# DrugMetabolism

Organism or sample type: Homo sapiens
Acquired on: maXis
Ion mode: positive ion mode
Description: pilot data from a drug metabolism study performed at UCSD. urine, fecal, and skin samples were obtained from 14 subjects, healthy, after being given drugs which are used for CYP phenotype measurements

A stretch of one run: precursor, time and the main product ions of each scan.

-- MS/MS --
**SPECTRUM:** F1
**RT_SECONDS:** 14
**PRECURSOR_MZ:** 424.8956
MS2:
(90.9760 262)
(158.9625 255)
(191.0445 61)
(191.0728 58)
(216.9237 124)
(218.9184 165)
(220.9351 581)
(222.8739 81)
(226.9499 343)
(232.8935 177)
(241.9285 60)
(242.9102 69)
(288.9207 1000)
(289.9254 98)
(312.8569 72)
(354.8912 140)
(355.0799 63)
(381.0135 60)

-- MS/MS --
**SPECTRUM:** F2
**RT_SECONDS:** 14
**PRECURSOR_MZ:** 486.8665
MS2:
(90.9760 319)
(96.9210 81)
(98.9210 75)
(158.9633 100)
(186.9148 131)
(216.9246 652)
(218.9201 149)
(220.9346 188)
(226.9504 1000)
(232.9000 177)
(234.8927 103)
(242.9250 107)
(278.8919 96)
(288.9228 326)
(294.8649 148)
(296.8578 86)
(306.8505 77)
(352.8933 173)

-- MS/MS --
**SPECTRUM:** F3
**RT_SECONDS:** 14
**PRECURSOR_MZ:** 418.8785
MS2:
(80.9474 345)
(96.9206 498)
(158.9637 313)
(180.9030 84)
(208.8913 106)
(214.8376 84)
(216.9232 1000)
(220.9372 177)
(222.8718 104)
(226.9517 857)
(232.8981 125)
(234.8900 82)
(244.8625 112)
(280.8877 94)
(288.9176 112)
(300.9282 116)
(375.0107 96)
(402.8469 82)

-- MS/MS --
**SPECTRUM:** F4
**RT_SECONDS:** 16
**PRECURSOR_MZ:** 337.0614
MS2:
(120.0024 13)
(132.0037 41)
(138.0517 34)
(146.0186 19)
(164.9284 10)
(175.0432 23)
(203.0755 41)
(204.0245 148)
(217.0594 13)
(219.0256 18)
(221.0897 13)
(233.0499 42)
(235.0637 14)
(247.0663 24)
(261.0456 14)
(279.0549 132)
(280.0627 21)
(337.0619 1000)

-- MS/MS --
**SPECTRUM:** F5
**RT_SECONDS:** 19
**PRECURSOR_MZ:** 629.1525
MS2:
(204.0244 22)
(279.0596 18)
(315.0794 117)
(316.0814 18)
(337.0613 1000)
(338.0644 110)
(339.0636 15)
(629.1522 102)

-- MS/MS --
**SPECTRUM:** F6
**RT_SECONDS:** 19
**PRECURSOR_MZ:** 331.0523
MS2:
(155.0115 15)
(158.0120 15)
(162.0080 20)
(171.0430 23)
(182.0187 15)
(199.0766 18)
(207.0403 27)
(225.0556 31)
(227.0430 23)
(243.0637 58)
(244.0728 21)
(251.0316 30)
(261.0747 17)
(269.0445 72)
(287.0553 156)
(289.0321 22)
(305.0664 137)
(331.0528 1000)

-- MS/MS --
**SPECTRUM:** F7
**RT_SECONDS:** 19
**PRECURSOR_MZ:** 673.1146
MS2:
(199.9919 35)
(204.0227 31)
(269.0469 36)
(315.0773 772)
(316.0811 65)
(318.0976 27)
(331.0520 114)
(332.0565 50)
(337.0608 522)
(338.0680 61)
(359.0510 26)
(375.0177 26)
(376.9983 30)
(378.1448 31)
(381.0229 446)
(382.0311 58)
(383.0230 32)
(673.1176 1000)

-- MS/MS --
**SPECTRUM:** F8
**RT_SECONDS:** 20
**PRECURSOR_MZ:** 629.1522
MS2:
(315.0808 103)
(316.0821 19)
(336.9983 11)
(337.0619 1000)
(338.0633 86)
(339.0656 30)
(629.1558 101)

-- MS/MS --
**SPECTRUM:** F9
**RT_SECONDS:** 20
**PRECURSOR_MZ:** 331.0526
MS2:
(125.1073 56)
(181.0641 21)
(200.0215 17)
(207.0456 40)
(213.0564 26)
(217.0678 14)
(219.0592 15)
(220.0430 16)
(225.0520 58)
(226.0588 36)
(241.0497 28)
(243.0606 68)
(261.0752 43)
(262.0735 17)
(269.0496 19)
(287.0560 78)
(305.0669 158)
(331.0542 1000)

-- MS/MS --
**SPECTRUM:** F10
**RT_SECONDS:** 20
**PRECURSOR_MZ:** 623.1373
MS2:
(243.0625 32)
(287.0561 143)
(288.0566 35)
(305.0653 27)
(315.0767 44)
(330.9977 26)
(331.0499 1000)
(332.0491 161)
(333.0595 32)
(337.0642 61)
(349.0544 180)
(415.9660 35)
(455.9895 47)
(475.9960 55)
(477.9875 66)
(540.0038 258)
(558.0129 69)
(623.1325 373)

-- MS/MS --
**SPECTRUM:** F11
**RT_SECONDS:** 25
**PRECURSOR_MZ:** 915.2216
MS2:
(225.0519 32)
(251.0287 25)
(287.0538 64)
(289.0542 22)
(293.1011 89)
(315.0826 137)
(331.0478 634)
(332.0486 113)
(333.0568 51)
(337.0607 127)
(349.0519 75)
(623.1362 1000)
(624.1371 197)
(625.1400 41)
(626.1481 22)
(629.1672 51)
(645.1221 21)
(899.0509 22)

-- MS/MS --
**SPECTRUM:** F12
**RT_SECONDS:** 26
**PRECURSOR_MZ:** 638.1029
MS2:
(132.0658 28)
(160.0607 136)
(161.0649 36)
(215.0337 22)
(230.1331 22)
(293.0992 1000)
(294.0999 182)
(327.1351 41)
(331.0457 19)
(346.0163 37)
(349.0218 79)
(351.0062 15)

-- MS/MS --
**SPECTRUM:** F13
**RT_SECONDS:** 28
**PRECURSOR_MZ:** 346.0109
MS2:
(98.9782 98)
(99.9501 83)
(114.9315 119)
(154.0164 164)
(171.0181 158)
(181.9971 149)
(186.0500 155)
(213.0239 188)
(229.0168 101)
(229.9992 104)
(230.0354 119)
(243.0060 104)
(258.0301 307)
(301.8479 92)
(302.0159 1000)
(303.0268 182)
(324.0540 119)
(346.0112 435)

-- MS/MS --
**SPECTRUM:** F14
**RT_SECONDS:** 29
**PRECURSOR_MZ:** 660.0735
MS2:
(203.0864 26)
(294.1630 46)
(314.9884 26)
(315.0792 1000)
(316.0849 114)
(368.9990 42)
(479.0242 40)
(502.0370 21)
(546.9786 47)
(622.0240 26)
(660.0769 85)

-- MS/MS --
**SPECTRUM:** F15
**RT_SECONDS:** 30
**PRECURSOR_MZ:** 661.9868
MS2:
(209.0387 57)
(287.0525 43)
(315.0796 1000)
(316.0823 156)
(331.0721 83)
(368.9993 40)
(375.0339 43)
(458.0380 43)
(460.0034 45)
(462.0498 54)
(485.2294 38)
(530.1033 42)
(564.0285 76)
(621.0426 35)
(622.0236 101)
(645.9625 45)
(659.9901 120)
(660.0714 38)

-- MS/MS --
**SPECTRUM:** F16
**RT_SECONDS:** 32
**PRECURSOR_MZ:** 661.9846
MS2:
(140.9475 60)
(189.2234 39)
(203.0558 75)
(253.9642 77)
(315.0816 1000)
(316.0823 65)
(337.0639 58)
(366.9943 50)
(368.9991 73)
(387.0085 39)
(457.9566 77)
(528.0525 54)
(532.0483 67)
(545.0784 56)
(601.0656 60)
(603.1047 65)
(622.0284 275)
(659.9844 170)

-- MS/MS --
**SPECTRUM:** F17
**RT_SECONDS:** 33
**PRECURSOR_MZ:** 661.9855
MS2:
(287.0433 64)
(288.9961 67)
(315.0811 1000)
(368.9609 83)
(368.9897 76)
(406.0115 83)
(502.0228 89)
(524.9233 92)
(538.9466 150)
(580.0235 116)
(591.8276 86)
(603.3771 83)
(622.0313 199)
(623.0146 73)
(641.9232 86)
(643.1388 98)
(651.0889 98)
(659.9863 499)

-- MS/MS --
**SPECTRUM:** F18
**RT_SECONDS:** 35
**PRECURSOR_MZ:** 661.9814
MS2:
(80.9482 71)
(257.0744 104)
(294.1565 77)
(313.1869 104)
(315.0781 1000)
(316.0883 98)
(359.0378 92)
(375.0062 144)
(404.0204 83)
(462.9799 68)
(464.9784 77)
(466.0600 107)
(559.9064 68)
(576.9659 68)
(622.0453 98)
(625.4807 95)
(626.8887 104)
(659.9843 264)

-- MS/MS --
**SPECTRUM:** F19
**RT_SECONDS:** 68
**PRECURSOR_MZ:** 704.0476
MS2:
(86.0965 48)
(365.0232 93)
(491.8485 48)
(574.7939 28)
(584.6972 29)
(604.7390 48)
(636.8073 41)
(643.6511 35)
(644.0079 1000)
(645.0156 278)
(646.4572 29)

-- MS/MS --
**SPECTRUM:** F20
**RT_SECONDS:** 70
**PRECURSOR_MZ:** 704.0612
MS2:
(80.9431 43)
(288.9157 59)
(397.9498 61)
(412.8972 54)
(424.9055 46)
(447.7961 52)
(617.7967 54)
(628.7586 41)
(642.7571 52)
(644.0110 1000)
(645.0079 171)
(646.0117 124)
(691.3325 48)

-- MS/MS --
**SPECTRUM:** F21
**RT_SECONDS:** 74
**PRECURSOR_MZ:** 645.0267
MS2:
(402.8409 442)
(508.6201 605)
(526.7501 744)
(542.8439 581)
(544.9156 1000)
(549.8041 884)
(554.8657 581)
(584.6890 558)

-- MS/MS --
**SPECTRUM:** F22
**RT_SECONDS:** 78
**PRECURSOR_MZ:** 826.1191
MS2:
(146.0528 114)
(148.0044 85)
(188.0676 177)
(205.0974 212)
(206.1004 114)
(207.0789 98)
(249.0654 104)
(537.6408 133)
(538.8920 79)
(622.0264 1000)
(623.0370 275)
(647.0122 95)
(656.6887 89)
(664.1484 98)
(684.8430 123)
(700.6306 79)
(718.7947 114)
(780.8848 104)

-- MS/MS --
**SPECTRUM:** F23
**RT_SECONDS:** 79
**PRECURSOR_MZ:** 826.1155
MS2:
(159.0917 170)
(188.0754 97)
(190.9707 88)
(201.0724 91)
(205.0624 103)
(205.0974 205)
(206.1022 111)
(289.9560 103)
(309.9575 117)
(415.0012 94)
(426.7892 123)
(540.0034 138)
(622.0310 1000)
(623.0261 355)
(644.0336 111)
(648.9965 91)
(664.8216 88)
(707.1523 109)

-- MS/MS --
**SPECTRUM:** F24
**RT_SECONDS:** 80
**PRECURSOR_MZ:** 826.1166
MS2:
(167.9363 125)
(187.8158 77)
(188.0742 113)
(188.1194 66)
(189.0780 79)
(205.0980 169)
(249.0684 92)
(476.0034 107)
(580.6320 79)
(584.6614 90)
(621.9651 110)
(622.0250 1000)
(623.0272 79)
(644.0422 148)
(658.4701 110)
(721.8648 77)
(730.6712 72)
(738.7263 79)

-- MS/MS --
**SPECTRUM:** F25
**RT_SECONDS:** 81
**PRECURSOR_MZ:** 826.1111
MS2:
(118.0710 62)
(146.0571 79)
(188.0694 384)
(189.0800 108)
(205.0980 307)
(207.1084 58)
(436.7684 58)
(477.9768 91)
(558.8401 67)
(618.5988 77)
(622.0270 1000)
(623.0377 144)
(623.9543 58)
(640.0287 82)
(644.0167 67)
(652.8312 65)
(732.8090 67)
(753.0300 72)

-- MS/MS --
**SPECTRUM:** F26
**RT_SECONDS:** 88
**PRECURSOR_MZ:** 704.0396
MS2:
(180.9862 54)
(402.8401 52)
(438.8712 67)
(458.8243 85)
(512.8091 46)
(518.8237 54)
(547.4794 48)
(557.8451 39)
(598.7684 50)
(601.6860 48)
(610.9037 52)
(626.9744 58)
(644.0124 1000)
(644.9607 67)
(645.0233 231)
(647.9407 98)

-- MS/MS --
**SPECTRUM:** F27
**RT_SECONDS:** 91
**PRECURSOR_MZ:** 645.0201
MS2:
(175.0330 167)
(326.8546 253)
(334.8896 147)
(353.0039 127)
(456.0252 213)
(509.9318 167)
(532.7481 113)
(534.9407 320)
(581.7635 220)
(645.0112 1000)

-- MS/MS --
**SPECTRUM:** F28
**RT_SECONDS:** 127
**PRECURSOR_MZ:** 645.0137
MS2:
(224.8731 429)
(405.9770 673)
(428.8327 714)
(482.9257 469)
(499.8685 326)
(525.8788 1000)
(532.9949 592)
(545.9358 551)
(548.9725 612)
(571.0714 551)
(572.9011 796)
(590.9390 673)
(601.7479 347)
(645.0102 755)

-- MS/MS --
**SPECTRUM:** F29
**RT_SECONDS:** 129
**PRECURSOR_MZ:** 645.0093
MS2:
(213.0564 226)
(242.0797 202)
(388.8474 161)
(433.9579 169)
(436.9626 185)
(485.9437 395)
(524.8260 194)
(526.7040 137)
(538.9134 202)
(547.4337 258)
(576.0778 185)
(635.5836 185)
(645.0072 1000)

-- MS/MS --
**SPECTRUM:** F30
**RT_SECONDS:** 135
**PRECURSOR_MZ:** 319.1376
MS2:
(193.9283 67)
(261.1235 44)
(272.9567 64)
(274.1244 79)
(319.1376 1000)

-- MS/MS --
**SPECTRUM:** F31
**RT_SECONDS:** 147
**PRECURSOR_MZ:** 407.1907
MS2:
(131.0694 80)
(157.0625 78)
(218.9089 54)
(246.9885 58)
(247.1770 52)
(267.9376 52)
(285.1675 108)
(288.1971 41)
(318.8998 39)
(340.0274 39)
(363.9925 67)
(364.9765 74)
(383.0185 39)
(401.2922 80)
(404.7865 39)
(405.2702 43)
(407.1886 1000)

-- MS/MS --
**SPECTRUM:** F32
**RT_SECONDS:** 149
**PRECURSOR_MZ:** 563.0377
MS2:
(238.8757 54)
(272.0125 53)
(293.0156 1000)
(294.0243 92)
(294.0958 47)
(295.0032 223)
(296.0086 63)
(311.0269 205)
(316.0056 54)
(334.0459 54)
(341.0341 47)
(415.9099 51)
(420.4421 83)
(447.4627 58)
(464.9978 67)
(466.8916 54)
(520.5469 67)
(552.7797 65)

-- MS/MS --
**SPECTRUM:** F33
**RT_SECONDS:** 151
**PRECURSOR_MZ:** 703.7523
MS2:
(83.0213 70)
(179.0353 60)
(204.0878 81)
(226.1571 65)
(274.0946 145)
(292.1035 110)
(301.2063 71)
(428.2390 76)
(429.2552 66)
(504.8647 58)
(555.3899 58)
(567.4689 71)
(590.9988 70)
(599.9396 66)
(627.3389 68)
(644.0119 1000)
(645.0142 188)
(657.2471 93)

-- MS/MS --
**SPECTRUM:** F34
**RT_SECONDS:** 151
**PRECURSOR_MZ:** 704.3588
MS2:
(138.0523 92)
(186.0698 80)
(197.0457 80)
(197.1238 94)
(204.0848 149)
(229.1287 75)
(272.1446 82)
(274.0963 178)
(275.0993 77)
(317.2160 84)
(329.0423 101)
(466.7523 96)
(502.7602 82)
(608.0090 106)
(644.0121 1000)
(645.0095 183)
(657.2078 116)
(697.9780 72)

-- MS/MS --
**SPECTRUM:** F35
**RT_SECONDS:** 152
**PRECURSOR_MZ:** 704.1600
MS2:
(182.0450 101)
(197.1279 85)
(201.1253 129)
(204.0865 129)
(254.1116 135)
(275.0901 101)
(291.0121 204)
(292.1056 132)
(293.1090 97)
(349.0907 97)
(447.2331 101)
(482.8741 101)
(490.8004 110)
(582.7960 107)
(608.0002 126)
(644.0129 1000)
(645.0099 179)
(647.8902 91)

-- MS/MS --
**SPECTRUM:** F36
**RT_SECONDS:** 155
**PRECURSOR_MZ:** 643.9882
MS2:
(319.1978 463)
(342.9849 445)
(401.9166 1000)
(429.0343 518)
(461.2620 537)
(502.2080 574)
(513.7302 500)
(520.6765 944)
(576.8820 778)
(582.7164 630)
(584.9316 778)
(593.6277 648)
(602.0223 445)
(604.5836 685)
(607.1414 463)
(609.1052 481)
(623.0189 537)
(640.7565 445)

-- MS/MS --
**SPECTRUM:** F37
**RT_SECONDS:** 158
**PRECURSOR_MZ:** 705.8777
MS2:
(82.9431 66)
(138.0533 62)
(255.1246 64)
(299.1760 80)
(300.1914 78)
(338.1136 68)
(456.2593 103)
(482.2510 55)
(513.8066 58)
(545.0411 76)
(596.8452 70)
(639.3351 62)
(644.0134 1000)
(645.0034 58)
(655.3536 60)
(667.2891 58)
(679.9723 62)
(703.8965 66)

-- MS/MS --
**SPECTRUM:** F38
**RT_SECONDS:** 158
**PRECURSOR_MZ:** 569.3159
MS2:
(275.9087 76)
(342.9836 123)
(344.9466 83)
(368.9268 106)
(409.9950 86)
(410.9415 106)
(436.1656 80)
(470.9541 70)
(475.0805 93)
(479.4635 66)
(480.7342 70)
(493.9707 120)
(500.3056 133)
(510.9724 136)
(523.9565 93)
(539.1354 156)
(543.0557 96)
(569.3190 1000)

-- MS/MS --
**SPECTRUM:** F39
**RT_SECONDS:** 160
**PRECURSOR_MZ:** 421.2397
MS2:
(150.9317 97)
(178.9203 91)
(220.9314 119)
(245.0524 88)
(247.0600 79)
(280.8448 91)
(287.0885 100)
(338.9442 91)
(347.1275 73)
(364.8825 155)
(381.4236 76)
(385.9671 73)
(419.0859 52)
(421.2413 1000)

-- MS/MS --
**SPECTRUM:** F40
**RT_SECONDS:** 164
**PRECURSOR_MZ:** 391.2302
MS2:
(132.9868 152)
(146.8597 79)
(198.8615 70)
(205.0156 121)
(248.8958 76)
(306.9214 79)
(308.0562 51)
(316.9831 95)
(317.9969 152)
(321.9796 95)
(331.0042 70)
(334.0357 89)
(347.1167 89)
(389.2159 67)
(391.2278 1000)

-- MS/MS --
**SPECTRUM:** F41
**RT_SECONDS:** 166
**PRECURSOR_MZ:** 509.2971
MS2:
(156.0649 114)
(173.1275 87)
(282.7796 63)
(299.0603 120)
(301.9931 96)
(346.9282 60)
(365.9506 87)
(366.8487 105)
(383.8242 75)
(393.9558 63)
(430.8362 81)
(438.9156 102)
(443.1495 99)
(447.7898 75)
(482.9672 102)
(492.0867 63)
(509.2924 1000)

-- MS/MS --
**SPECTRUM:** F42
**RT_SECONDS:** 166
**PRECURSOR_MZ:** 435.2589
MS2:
(204.8579 105)
(258.8647 127)
(280.9764 59)
(329.9722 71)
(387.1982 201)
(435.2563 1000)

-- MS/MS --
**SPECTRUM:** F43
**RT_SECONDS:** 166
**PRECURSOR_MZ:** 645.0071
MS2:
(91.9764 930)
(229.0810 674)
(262.9225 558)
(390.8869 837)
(399.2886 790)
(414.9375 1000)
(420.9121 535)
(438.9443 512)
(476.9012 814)
(479.9317 581)
(480.9020 465)
(481.9346 465)
(516.9436 1000)
(520.4653 860)
(532.9635 604)
(588.8642 418)
(592.9855 651)
(603.0111 488)

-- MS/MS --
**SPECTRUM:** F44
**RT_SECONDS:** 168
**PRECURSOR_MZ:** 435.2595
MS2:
(193.0855 55)
(220.9348 81)
(231.9336 52)
(276.9954 69)
(279.0446 47)
(279.8113 35)
(300.9893 43)
(341.9852 53)
(348.8405 43)
(362.9933 42)
(373.9906 42)
(384.8576 35)
(386.1119 53)
(388.8990 56)
(392.3846 52)
(392.7755 55)
(433.2456 103)
(435.2572 1000)

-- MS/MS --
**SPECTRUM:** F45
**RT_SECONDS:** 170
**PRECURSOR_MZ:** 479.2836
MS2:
(255.0772 67)
(279.1306 59)
(303.1202 56)
(311.0003 62)
(336.8719 83)
(360.1065 70)
(364.0211 70)
(378.9198 94)
(392.9007 46)
(408.8542 48)
(418.8832 54)
(421.2513 89)
(459.1006 156)
(474.0724 75)
(477.2608 255)
(479.2849 1000)

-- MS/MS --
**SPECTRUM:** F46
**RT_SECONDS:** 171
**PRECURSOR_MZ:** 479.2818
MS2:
(138.0643 69)
(197.1276 86)
(208.1095 61)
(218.8956 61)
(221.0840 56)
(225.0757 63)
(278.9611 104)
(290.8838 58)
(332.8943 61)
(357.9337 91)
(373.2072 61)
(386.6951 71)
(392.9013 96)
(396.7304 76)
(414.8727 61)
(416.9114 76)
(477.2697 114)
(479.2828 1000)

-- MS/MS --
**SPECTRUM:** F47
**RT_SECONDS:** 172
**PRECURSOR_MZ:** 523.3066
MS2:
(135.0069 103)
(268.9599 86)
(342.1357 74)
(345.0578 80)
(418.9327 94)
(419.8336 62)
(427.9769 68)
(438.7153 50)
(503.1858 83)
(517.1614 115)
(518.9725 56)
(523.3055 1000)

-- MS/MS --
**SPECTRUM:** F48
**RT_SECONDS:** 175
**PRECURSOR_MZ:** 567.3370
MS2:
(97.0620 91)
(143.0514 125)
(335.8769 99)
(359.1881 114)
(368.9993 80)
(372.4237 71)
(389.2269 142)
(432.9733 99)
(450.9700 65)
(452.9456 62)
(461.1628 82)
(470.9141 82)
(483.1370 68)
(497.9590 71)
(508.9129 125)
(520.9443 77)
(565.3151 91)
(567.3387 1000)

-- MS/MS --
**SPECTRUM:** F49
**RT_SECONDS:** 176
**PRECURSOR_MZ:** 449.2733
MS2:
(83.0212 54)
(166.9155 59)
(190.0555 56)
(275.1411 51)
(282.9419 81)
(291.2321 76)
(322.9340 69)
(331.2160 47)
(332.9767 56)
(340.7007 56)
(346.9174 96)
(346.9541 83)
(382.8615 49)
(389.1763 74)
(400.9319 74)
(446.1266 71)
(447.2719 59)
(449.2706 1000)

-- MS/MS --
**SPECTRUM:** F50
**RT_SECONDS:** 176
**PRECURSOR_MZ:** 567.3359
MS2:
(235.1093 84)
(266.9853 96)
(301.9176 99)
(309.1150 75)
(316.8020 93)
(361.9344 90)
(364.9040 90)
(388.8078 68)
(389.2307 158)
(411.0642 68)
(414.7375 93)
(488.9188 81)
(492.9221 93)
(525.9229 96)
(546.9073 161)
(565.2601 202)
(565.3176 149)
(567.3355 1000)

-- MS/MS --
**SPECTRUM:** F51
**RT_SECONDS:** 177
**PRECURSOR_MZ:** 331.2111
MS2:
(159.1221 65)
(189.0089 69)
(206.9415 71)
(254.9079 96)
(256.1376 100)
(288.9362 94)
(290.9838 44)
(301.1131 50)
(331.2082 1000)

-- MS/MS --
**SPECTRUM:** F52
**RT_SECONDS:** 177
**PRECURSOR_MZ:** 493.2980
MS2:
(137.0734 63)
(200.1151 70)
(252.1758 120)
(281.1660 57)
(285.0584 74)
(297.9569 46)
(314.0042 65)
(316.8635 80)
(320.8477 113)
(346.7933 39)
(347.0928 37)
(407.0713 41)
(407.7914 54)
(411.1663 54)
(419.2660 35)
(459.0105 98)
(489.5923 35)
(493.3028 1000)

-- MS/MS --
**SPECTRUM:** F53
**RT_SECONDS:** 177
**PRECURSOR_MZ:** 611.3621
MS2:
(157.1373 85)
(171.0034 68)
(249.1134 96)
(255.1158 75)
(264.9307 82)
(318.9571 96)
(329.1364 102)
(383.9680 78)
(398.9823 106)
(445.1589 85)
(449.8798 160)
(476.8884 85)
(481.8806 68)
(494.8933 68)
(571.8645 116)
(572.0952 109)
(591.8813 89)
(611.3563 1000)

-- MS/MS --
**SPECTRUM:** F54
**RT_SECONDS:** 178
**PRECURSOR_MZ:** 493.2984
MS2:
(123.1231 79)
(222.8527 52)
(246.1421 49)
(252.8596 41)
(306.9825 52)
(310.0380 46)
(315.1696 64)
(326.7338 56)
(333.2351 56)
(386.1214 41)
(416.0128 41)
(422.4373 44)
(430.9980 34)
(432.9464 28)
(435.1596 46)
(491.1928 49)
(491.2779 113)
(493.2973 1000)

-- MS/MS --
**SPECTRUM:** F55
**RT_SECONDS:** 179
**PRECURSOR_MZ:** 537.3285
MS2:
(194.0023 65)
(218.8656 67)
(239.0853 97)
(266.9653 124)
(313.0529 121)
(350.8558 83)
(353.0516 78)
(357.9621 94)
(389.0876 75)
(400.8102 65)
(406.1019 54)
(422.9250 113)
(454.1580 67)
(458.9574 83)
(482.7619 75)
(484.8206 67)
(488.8880 75)
(537.3257 1000)

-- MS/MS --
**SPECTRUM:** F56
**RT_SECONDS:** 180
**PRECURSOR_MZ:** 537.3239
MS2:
(80.9464 52)
(147.1051 58)
(156.9890 68)
(273.1812 45)
(275.9118 83)
(293.1247 42)
(372.1658 50)
(399.9518 55)
(401.8113 38)
(434.3595 33)
(450.2141 38)
(471.1513 33)
(477.8674 52)
(485.0565 47)
(499.1193 35)
(534.3702 67)
(535.3162 165)
(537.3275 1000)

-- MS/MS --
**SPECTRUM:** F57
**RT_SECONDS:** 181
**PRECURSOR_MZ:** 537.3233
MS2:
(135.0021 36)
(228.9684 50)
(240.8840 41)
(259.0699 33)
(293.0477 39)
(294.9152 35)
(317.1988 50)
(347.2191 30)
(365.2401 51)
(384.8782 50)
(397.0353 44)
(408.8955 35)
(460.8891 50)
(493.9384 56)
(503.0168 51)
(511.1349 45)
(535.3008 120)
(537.3254 1000)

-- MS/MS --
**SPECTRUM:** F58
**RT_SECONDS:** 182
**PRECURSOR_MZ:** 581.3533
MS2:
(124.0710 52)
(161.0745 41)
(214.9245 30)
(243.1458 67)
(282.9286 47)
(294.9739 51)
(399.2998 46)
(407.0621 38)
(416.8367 34)
(427.9329 41)
(453.9590 31)
(480.9856 52)
(510.2202 42)
(517.9380 50)
(538.7506 43)
(552.6298 52)
(579.2919 35)
(581.3495 1000)

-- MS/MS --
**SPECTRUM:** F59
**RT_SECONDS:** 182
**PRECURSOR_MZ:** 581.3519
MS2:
(133.0838 69)
(151.0652 98)
(203.0654 59)
(272.9441 69)
(365.9616 69)
(406.0091 60)
(419.1942 59)
(447.0646 66)
(462.9196 57)
(474.4624 59)
(507.0207 60)
(519.2151 66)
(548.9234 60)
(557.2690 57)
(573.3089 60)
(578.2913 85)
(579.3431 144)
(581.3509 1000)

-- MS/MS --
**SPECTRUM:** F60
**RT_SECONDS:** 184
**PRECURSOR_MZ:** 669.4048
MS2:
(83.0254 104)
(162.0458 92)
(232.9889 95)
(323.8778 118)
(348.9810 92)
(382.8864 104)
(437.8141 106)
(451.3560 95)
(462.1655 78)
(567.9171 95)
(569.4307 115)
(587.2440 84)
(606.0535 101)
(622.0272 185)
(623.0428 84)
(644.5275 115)
(667.6546 129)
(669.4084 1000)
